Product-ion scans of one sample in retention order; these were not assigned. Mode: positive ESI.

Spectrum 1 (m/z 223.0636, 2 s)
69.9611 [28.0]
122.1606 [26.8]
142.1797 [25.1]
146.1530 [26.2]
169.9336 [29.5]
184.2269 [27.9]
204.2617 [29.8]
209.0126 [100.0]

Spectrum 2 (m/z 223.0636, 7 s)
77.0688 [48.2]
97.9070 [58.8]
136.8653 [54.6]
169.9334 [47.4]
209.0130 [100.0]
219.9956 [55.6]

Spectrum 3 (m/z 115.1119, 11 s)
75.0475 [6.0]
77.0584 [5.8]
90.9485 [26.2]
91.0582 [100.0]
95.0168 [21.5]
96.9957 [7.4]
108.9591 [7.6]

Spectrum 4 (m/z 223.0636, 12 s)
91.0581 [98.0]
107.8940 [98.2]
135.1630 [92.8]
176.9894 [100.0]
214.8761 [91.7]

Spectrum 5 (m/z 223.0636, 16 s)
51.4545 [21.0]
56.3356 [21.8]
59.6918 [23.0]
65.4686 [22.8]
68.3214 [19.3]
80.8898 [20.7]
86.5480 [18.1]
114.2242 [25.1]
148.3974 [19.4]
154.4907 [20.5]
166.5190 [21.4]
173.5191 [100.0]
173.5280 [45.6]
213.3459 [22.6]

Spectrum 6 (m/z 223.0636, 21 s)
53.9560 [28.9]
54.9672 [21.7]
56.9863 [21.3]
60.9303 [21.9]
142.9142 [27.8]
209.0134 [100.0]

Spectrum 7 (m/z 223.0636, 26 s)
56.0482 [35.4]
57.9588 [35.1]
91.0582 [53.9]
199.7633 [44.7]
209.0120 [100.0]

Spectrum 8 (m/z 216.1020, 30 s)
84.9600 [100.0]
98.9761 [10.2]
102.9710 [13.6]
108.0650 [3.4]
116.9867 [5.7]
117.9619 [3.3]
151.8388 [3.4]
157.0661 [56.8]
170.1632 [3.6]
172.9672 [3.8]
175.0765 [5.2]
216.1030 [4.7]

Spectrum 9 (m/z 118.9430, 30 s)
71.9494 [5.6]
84.9604 [25.6]
85.9636 [7.0]
86.9565 [8.0]
86.9930 [77.4]
90.9483 [8.1]
105.0041 [100.0]

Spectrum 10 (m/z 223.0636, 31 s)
53.0400 [41.5]
80.8896 [41.9]
84.9603 [87.0]
140.1116 [43.8]
144.0368 [46.6]
152.0066 [42.3]
172.9604 [47.3]
184.2329 [46.8]
209.0132 [100.0]

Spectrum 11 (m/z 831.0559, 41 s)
52.0079 [17.2]
52.0333 [16.8]
98.9896 [16.9]
163.1322 [18.0]
215.1082 [18.9]
226.1541 [18.3]
310.9038 [17.6]
356.4336 [19.9]
359.6727 [20.6]
377.2974 [18.8]
394.9262 [100.0]
434.2237 [22.3]
453.9640 [31.1]
454.9464 [27.8]
493.2294 [20.1]
513.9860 [30.3]
774.6554 [19.2]
798.8623 [19.5]

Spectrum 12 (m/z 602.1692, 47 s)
84.0450 [3.1]
98.0609 [10.4]
109.0293 [7.4]
126.0552 [100.0]
144.0668 [16.3]
206.0214 [35.3]
224.0320 [17.1]
242.0444 [3.9]
260.0544 [3.6]

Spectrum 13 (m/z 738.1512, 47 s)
173.9621 [8.2]
197.9611 [10.8]
203.9718 [13.9]
215.9720 [14.0]
233.9825 [28.5]
239.9734 [3.2]
257.9823 [15.1]
275.9930 [100.0]
277.0006 [36.4]
294.0034 [51.4]
337.0244 [9.0]
397.0456 [7.8]
456.0567 [11.3]

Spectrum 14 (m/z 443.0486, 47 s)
173.9622 [9.4]
174.9690 [74.3]
185.9620 [5.8]
186.9689 [40.1]
198.9689 [56.4]
203.9735 [5.9]
215.9734 [9.9]
216.9798 [34.6]
222.0578 [4.3]
233.9841 [4.6]
234.9918 [21.6]
240.9808 [4.6]
257.9846 [4.5]
258.9905 [6.8]
275.9932 [11.7]
277.0006 [100.0]
278.0049 [5.1]
289.0020 [6.1]

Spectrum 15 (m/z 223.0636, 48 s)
65.9467 [23.1]
98.0607 [81.0]
132.9589 [38.3]
141.0460 [23.3]
146.1884 [26.2]
195.9762 [26.1]
205.9969 [25.3]
209.0132 [100.0]
210.1313 [22.4]

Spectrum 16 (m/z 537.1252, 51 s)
72.0810 [21.5]
134.0277 [34.4]
136.0439 [100.0]
144.1618 [22.4]
249.9696 [20.4]
268.0517 [80.5]
286.0629 [29.6]
419.7641 [24.2]

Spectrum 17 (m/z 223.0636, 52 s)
50.9874 [15.0]
98.0609 [16.0]
132.9593 [100.0]
209.0129 [50.2]

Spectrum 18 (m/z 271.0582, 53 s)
88.0218 [85.3]
89.0218 [5.6]
89.0257 [19.8]
90.0176 [52.2]
90.0375 [100.0]
91.0408 [15.3]
92.0338 [57.6]
118.0332 [16.6]
120.0289 [8.9]
134.0273 [37.6]
135.0308 [9.6]
136.0231 [26.9]
136.0429 [24.8]
137.0469 [4.9]
138.0385 [16.9]

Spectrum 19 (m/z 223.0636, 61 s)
94.1066 [25.5]
132.9432 [29.3]
132.9595 [100.0]
141.0102 [25.1]
166.0004 [25.9]
209.0132 [50.3]

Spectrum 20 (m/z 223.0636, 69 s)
51.4383 [14.5]
59.3148 [14.3]
60.4114 [20.0]
62.5417 [14.0]
71.2339 [15.7]
75.6221 [17.6]
106.8112 [16.4]
132.9591 [30.0]
161.2249 [19.9]
173.5195 [100.0]
175.7803 [17.7]
209.0129 [31.7]

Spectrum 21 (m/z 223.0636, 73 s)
122.9056 [40.5]
132.9591 [44.4]
158.2062 [42.6]
209.0131 [100.0]

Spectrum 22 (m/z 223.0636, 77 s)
59.0297 [65.8]
70.0073 [75.8]
91.9941 [72.0]
118.0730 [72.4]
123.8308 [75.0]
149.0239 [100.0]
190.7749 [77.1]
193.1584 [74.2]
209.0125 [83.8]

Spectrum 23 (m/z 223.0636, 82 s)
65.4737 [17.5]
86.7752 [16.5]
91.0580 [18.0]
97.3783 [18.6]
156.7225 [17.6]
161.4782 [18.7]
173.5242 [100.0]
209.0133 [85.3]

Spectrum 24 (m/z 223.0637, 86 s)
56.0519 [7.0]
56.2461 [7.2]
59.6992 [6.5]
60.8588 [6.5]
91.0579 [7.7]
142.2241 [7.0]
168.3234 [8.1]
173.5203 [100.0]
209.0137 [32.4]

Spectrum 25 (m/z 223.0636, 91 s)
51.8478 [7.3]
53.5334 [5.6]
80.5903 [6.9]
84.6322 [6.4]
90.0346 [6.0]
114.5558 [6.2]
153.6004 [6.8]
168.2235 [5.6]
173.5225 [100.0]
209.0130 [7.9]

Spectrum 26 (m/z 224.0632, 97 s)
56.4655 [29.2]
59.4770 [25.5]
61.1096 [23.7]
121.2429 [26.4]
123.1202 [24.8]
130.5425 [29.9]
153.2534 [24.9]
155.9756 [42.1]
168.7248 [31.3]
173.5183 [99.7]
173.5275 [100.0]
209.0129 [35.6]

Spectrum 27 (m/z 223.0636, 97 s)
73.1069 [70.8]
94.0957 [58.1]
191.9566 [63.2]
209.0130 [100.0]

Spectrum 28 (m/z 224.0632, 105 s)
57.3918 [5.4]
66.4476 [5.4]
68.8641 [5.5]
106.6928 [6.2]
124.6381 [6.5]
124.8984 [5.4]
149.5501 [6.0]
173.5211 [100.0]
209.0126 [6.7]

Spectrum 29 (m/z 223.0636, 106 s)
69.0312 [41.0]
80.0790 [39.6]
84.9096 [43.3]
93.9109 [46.4]
209.0130 [100.0]

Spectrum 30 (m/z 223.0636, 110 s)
51.6892 [14.9]
52.1677 [14.6]
64.5070 [14.7]
65.2778 [14.4]
65.3587 [16.1]
109.5698 [14.8]
109.9509 [15.9]
173.5240 [100.0]
193.4165 [16.5]
204.9658 [18.1]
209.0128 [35.3]

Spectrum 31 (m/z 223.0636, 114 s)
91.0943 [19.1]
100.9750 [19.2]
152.9971 [21.0]
187.9413 [24.2]
192.9650 [24.2]
209.0135 [100.0]

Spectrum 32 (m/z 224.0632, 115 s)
110.1514 [43.7]
187.0622 [45.8]
209.0130 [100.0]
213.8019 [47.6]

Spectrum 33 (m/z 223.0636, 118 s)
56.2138 [17.2]
60.6792 [18.4]
75.6454 [17.6]
89.0486 [19.7]
96.2378 [20.0]
97.1631 [16.6]
115.4561 [16.4]
141.5956 [18.3]
167.3264 [18.1]
172.9635 [17.6]
173.5257 [100.0]
209.0121 [23.1]

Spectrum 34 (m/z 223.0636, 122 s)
72.3020 [14.8]
76.1249 [15.3]
77.5119 [13.3]
78.3114 [13.1]
78.8349 [16.1]
81.3308 [14.1]
102.0037 [15.9]
107.5322 [12.8]
109.5279 [17.2]
116.1559 [17.5]
116.1728 [16.1]
122.5430 [16.5]
153.7656 [13.8]
166.5591 [15.0]
173.5232 [100.0]
186.6804 [16.0]
209.0131 [34.5]

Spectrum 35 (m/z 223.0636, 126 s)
62.9656 [53.8]
136.0320 [51.5]
189.8591 [47.4]
194.0395 [46.6]
209.0128 [100.0]
220.7863 [43.8]

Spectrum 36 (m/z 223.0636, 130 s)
57.3853 [15.6]
60.4353 [15.1]
67.6434 [16.6]
70.3237 [17.9]
72.1609 [18.6]
81.6810 [21.4]
87.6416 [15.3]
92.7611 [17.0]
95.3558 [17.1]
109.9339 [16.2]
111.7212 [16.1]
129.5368 [12.9]
136.6980 [14.3]
138.1981 [15.1]
148.8332 [16.0]
173.5259 [100.0]
209.0130 [72.5]

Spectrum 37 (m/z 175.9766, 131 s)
51.5931 [5.5]
67.4775 [6.0]
84.9603 [14.3]
91.7738 [6.1]
103.7872 [9.2]
127.0910 [6.7]
146.9975 [6.7]
162.3075 [6.1]
163.4321 [6.0]
173.5157 [15.4]
173.5248 [100.0]

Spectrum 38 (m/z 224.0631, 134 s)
51.8687 [7.4]
52.7988 [7.7]
56.7513 [9.0]
80.4550 [8.1]
94.1448 [7.8]
102.6098 [8.1]
104.2346 [7.9]
120.3366 [7.2]
173.5228 [100.0]
178.7711 [7.2]
209.0133 [10.4]
217.7196 [7.5]

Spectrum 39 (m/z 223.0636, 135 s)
103.9471 [54.4]
134.8631 [61.1]
209.0129 [100.0]
211.8388 [53.4]

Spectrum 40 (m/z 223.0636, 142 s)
56.9415 [25.3]
58.0525 [22.1]
82.9700 [29.0]
209.0131 [100.0]

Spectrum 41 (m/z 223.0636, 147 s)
109.9698 [96.0]
129.1537 [96.8]
138.1047 [98.1]
163.1688 [89.9]
189.1181 [100.0]

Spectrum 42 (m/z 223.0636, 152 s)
55.7241 [16.8]
60.5947 [17.5]
63.1183 [15.7]
65.6287 [14.8]
82.3970 [16.1]
91.0579 [18.0]
99.5988 [17.3]
144.1078 [18.5]
173.5220 [100.0]
209.0133 [72.2]
216.4596 [19.1]

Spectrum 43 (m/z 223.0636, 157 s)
51.9404 [84.5]
74.9448 [93.5]
83.0567 [100.0]
127.9661 [78.2]
132.9594 [93.0]
165.9755 [91.7]
175.0657 [98.8]
203.8834 [86.4]

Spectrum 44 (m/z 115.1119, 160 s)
64.8835 [5.3]
81.0010 [8.6]
90.9486 [27.4]
91.0582 [100.0]
95.0167 [12.6]
96.9960 [12.1]

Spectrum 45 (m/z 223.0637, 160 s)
91.1275 [18.9]
123.0427 [22.5]
128.9577 [20.7]
181.8849 [21.0]
207.0683 [23.0]
209.0131 [100.0]
214.1451 [23.4]

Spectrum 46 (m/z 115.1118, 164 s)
66.9597 [5.7]
81.0008 [8.1]
90.9484 [23.0]
91.0576 [100.0]
92.0577 [7.0]
93.0373 [6.5]
95.0165 [8.9]
96.9958 [17.1]
108.9591 [8.8]

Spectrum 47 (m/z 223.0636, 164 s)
58.7317 [15.4]
66.2047 [17.8]
81.4477 [17.7]
126.9761 [20.8]
150.5821 [17.5]
172.1435 [18.3]
173.5218 [100.0]
175.3081 [17.0]
185.3584 [15.6]
194.3716 [17.3]
209.0130 [43.0]

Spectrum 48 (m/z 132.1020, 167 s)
86.0972 [100.0]
90.9485 [32.4]
91.0577 [26.0]
92.0579 [3.0]
95.0494 [3.1]
108.9592 [14.8]

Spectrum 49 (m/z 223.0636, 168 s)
50.9636 [38.9]
58.0903 [37.3]
65.0631 [46.6]
76.9204 [42.9]
117.8696 [39.0]
190.9157 [44.8]
209.0126 [100.0]

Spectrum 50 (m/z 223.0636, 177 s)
50.0548 [57.8]
54.0853 [58.0]
91.0581 [100.0]
125.8802 [53.1]

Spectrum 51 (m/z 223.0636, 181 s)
115.8800 [49.9]
171.9980 [51.0]
186.8083 [54.1]
209.0126 [100.0]

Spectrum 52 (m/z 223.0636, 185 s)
58.0155 [23.5]
63.0371 [19.7]
101.0212 [19.2]
151.0674 [22.0]
184.8192 [20.1]
196.0670 [20.9]
209.0134 [100.0]

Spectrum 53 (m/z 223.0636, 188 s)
51.8729 [15.8]
55.0186 [17.4]
55.4031 [15.2]
57.1665 [15.7]
58.1604 [15.6]
59.4934 [16.5]
61.3276 [16.9]
69.5511 [15.6]
102.6794 [17.2]
130.5085 [17.3]
132.5739 [15.6]
139.3871 [16.2]
153.4273 [17.9]
173.5234 [100.0]

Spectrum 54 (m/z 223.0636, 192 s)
88.9295 [100.0]
119.9245 [81.2]
192.0395 [91.7]
204.0694 [89.1]

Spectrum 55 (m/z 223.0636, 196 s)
78.9198 [25.0]
118.0932 [24.5]
124.9320 [25.5]
137.8819 [29.2]
150.0055 [24.4]
166.8042 [28.2]
172.0021 [30.0]
188.9312 [24.1]
189.9694 [25.1]
209.0136 [100.0]

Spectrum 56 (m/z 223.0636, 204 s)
107.3449 [20.7]
129.9748 [18.7]
173.5202 [100.0]
196.6311 [19.1]
209.0129 [23.5]

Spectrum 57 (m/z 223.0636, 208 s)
137.8574 [55.8]
192.9658 [71.8]
209.0126 [100.0]
215.8397 [54.5]

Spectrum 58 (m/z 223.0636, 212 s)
55.0467 [39.9]
65.8979 [47.5]
116.8611 [44.0]
209.0133 [100.0]

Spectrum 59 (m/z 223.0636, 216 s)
50.0655 [11.7]
51.0518 [13.1]
55.6948 [12.7]
59.7869 [12.4]
63.6276 [12.6]
82.8607 [13.3]
120.1941 [13.6]
173.5188 [100.0]
173.5280 [45.5]
209.0133 [53.7]

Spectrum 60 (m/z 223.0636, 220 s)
54.0073 [57.8]
54.0649 [60.8]
61.0227 [64.5]
102.0791 [58.2]
107.8526 [60.8]
149.0242 [100.0]
209.0138 [67.7]

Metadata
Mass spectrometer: Thermo Fusion
Sample: run type: standard; material: metabolite standards
Project: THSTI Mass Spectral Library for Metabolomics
